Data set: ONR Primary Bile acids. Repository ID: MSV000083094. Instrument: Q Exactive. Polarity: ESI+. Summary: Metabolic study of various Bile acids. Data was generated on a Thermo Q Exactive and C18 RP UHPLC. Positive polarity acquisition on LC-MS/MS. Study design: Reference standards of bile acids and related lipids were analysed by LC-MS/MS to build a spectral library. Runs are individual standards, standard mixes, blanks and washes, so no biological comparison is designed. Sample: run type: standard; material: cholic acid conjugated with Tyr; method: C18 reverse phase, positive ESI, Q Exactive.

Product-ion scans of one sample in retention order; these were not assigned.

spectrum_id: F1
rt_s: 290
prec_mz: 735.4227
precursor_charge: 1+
peak_list:
  136.076: 100
  472.321: 20
  220.097: 18
  337.252: 16
  319.242: 14
  518.326: 12
  311.236: 12
  182.081: 11
  500.315: 6
  165.055: 5
  293.226: 5
  345.145: 4
  490.331: 4
  119.049: 4
  615.684: 4
  211.148: 3
  536.336: 3
  121.065: 3
  218.118: 3
  335.237: 3
  580.850: 3
  213.164: 3

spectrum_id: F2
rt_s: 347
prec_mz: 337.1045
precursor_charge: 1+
peak_list:
  337.104: 100
  80.948: 14
  63.078: 3
  90.016: 3
  217.818: 3
  209.871: 3
  212.803: 3
  290.867: 3
  81.022: 3
  87.046: 3
  214.254: 3
  93.051: 3
  180.195: 2

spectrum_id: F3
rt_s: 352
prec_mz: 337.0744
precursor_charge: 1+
peak_list:
  337.074: 100
  80.948: 12
  239.102: 4
  218.868: 3
  263.821: 3
  70.879: 3
  228.026: 3
  329.144: 3
  78.054: 3
  104.870: 3
  300.829: 3
  290.364: 3
  74.020: 2

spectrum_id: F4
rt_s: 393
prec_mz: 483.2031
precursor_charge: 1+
peak_list:
  337.108: 100
  198.968: 51
  355.119: 41
  299.056: 36
  281.046: 35
  216.979: 17
  80.948: 15
  483.203: 11
  340.797: 9
  454.656: 8
  394.010: 8
  309.351: 8
  180.062: 8
  279.233: 8
  98.004: 8
  387.477: 8
  155.974: 7
  300.973: 7
  149.104: 7
  269.783: 7
  255.909: 7
  102.883: 7

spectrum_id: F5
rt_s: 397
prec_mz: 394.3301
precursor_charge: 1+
peak_list:
  394.329: 100
  80.948: 11
  80.108: 3
  340.060: 3
  135.065: 3
  254.271: 3
  332.870: 3
  259.258: 3
  196.843: 3
  147.942: 3
  295.760: 2
  144.123: 2
  188.242: 2
  64.044: 2
  181.989: 2
  66.022: 2
  50.998: 2

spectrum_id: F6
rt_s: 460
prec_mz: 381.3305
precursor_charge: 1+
peak_list:
  381.329: 100
  129.048: 18
  80.948: 13
  145.043: 11
  363.318: 4
  365.298: 4
  64.978: 3
  228.898: 3
  129.949: 3
  352.145: 3
  238.097: 2
  78.044: 2
  154.873: 2
  316.134: 2
  311.724: 2
  94.003: 2
  152.977: 2
  92.116: 2
  102.985: 2
  51.920: 2
  92.114: 2
  52.950: 2

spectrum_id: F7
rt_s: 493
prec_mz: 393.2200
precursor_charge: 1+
peak_list:
  329.177: 100
  347.188: 49
  327.161: 23
  309.151: 18
  348.191: 5
  80.948: 5
  393.225: 5
  340.815: 4
  338.961: 4
  307.135: 4
  330.180: 4
  307.896: 4
  376.692: 4
  293.158: 4
  222.070: 3
  69.068: 3
  119.844: 3
  124.953: 3
  53.004: 3
  59.919: 3

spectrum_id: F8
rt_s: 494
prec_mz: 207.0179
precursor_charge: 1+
peak_list:
  115.964: 100
  133.975: 51
  184.001: 17
  165.113: 8
  165.991: 7
  113.964: 7
  156.991: 6
  116.972: 5
  80.948: 5
  116.053: 4
  131.974: 4
  114.964: 3
  148.087: 3
  84.960: 3
  166.097: 3
  124.087: 2
  132.975: 2

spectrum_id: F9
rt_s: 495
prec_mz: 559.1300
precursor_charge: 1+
peak_list:
  559.131: 100
  80.948: 11
  219.847: 8
  456.934: 6
  264.019: 6
  360.422: 6
  485.897: 6
  118.897: 6
  142.119: 6
  260.772: 6
  82.945: 5
  400.194: 5
  329.196: 5
  310.038: 5
  164.184: 5
  118.895: 5
  328.666: 5
  98.032: 5
  384.880: 5
  423.271: 5
  293.330: 5
  197.939: 5

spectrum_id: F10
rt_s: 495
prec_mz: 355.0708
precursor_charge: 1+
peak_list:
  91.057: 100
  285.009: 39
  95.016: 35
  355.070: 33
  73.047: 25
  79.021: 23
  268.978: 20
  93.037: 19
  117.073: 16
  131.089: 14
  303.020: 13
  331.302: 10
  308.899: 10
  71.086: 5
  135.083: 5
  332.305: 4
  313.292: 4
  132.987: 3
  80.948: 3
  57.070: 3
  75.026: 3
  95.041: 3

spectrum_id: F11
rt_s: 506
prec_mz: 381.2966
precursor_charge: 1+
peak_list:
  381.297: 100
  80.948: 21
  184.889: 7
  356.405: 6
  239.743: 5
  262.844: 5
  190.211: 5
  218.885: 5
  73.061: 4
  79.987: 4
  54.951: 4

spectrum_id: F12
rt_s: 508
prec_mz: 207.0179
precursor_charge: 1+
peak_list:
  115.964: 100
  133.975: 50
  184.001: 17
  165.113: 7
  165.991: 7
  116.972: 6
  113.964: 6
  116.053: 4
  156.991: 4
  131.974: 4
  148.087: 4
  80.948: 4
  124.087: 3
  166.097: 2
  114.964: 2

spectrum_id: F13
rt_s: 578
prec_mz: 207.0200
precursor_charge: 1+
peak_list:
  115.964: 100
  133.975: 56
  184.001: 18
  165.991: 7
  116.972: 6
  156.991: 6
  165.113: 3
  116.053: 2

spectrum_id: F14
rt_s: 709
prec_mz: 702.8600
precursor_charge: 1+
peak_list:
  226.951: 100
  158.964: 40
  90.977: 38
  362.926: 12
  294.939: 5
  91.923: 2

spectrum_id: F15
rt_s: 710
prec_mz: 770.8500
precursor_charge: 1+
peak_list:
  226.951: 100
  158.964: 40
  90.977: 37
  362.926: 11
  595.144: 4
  582.810: 4
  383.112: 4
  193.163: 3
  351.962: 3
  126.024: 3
  604.506: 3
  420.746: 3
  464.804: 3
  270.869: 3
  449.184: 3
  270.903: 3
  171.097: 3
  269.003: 3
  245.984: 3
  73.967: 3
  194.842: 3
  98.939: 3

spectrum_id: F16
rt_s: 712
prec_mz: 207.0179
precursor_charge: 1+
peak_list:
  115.964: 100
  133.975: 49
  184.001: 17
  165.991: 7
  116.972: 5
  165.113: 4
  156.991: 4
  148.087: 3
  124.087: 2
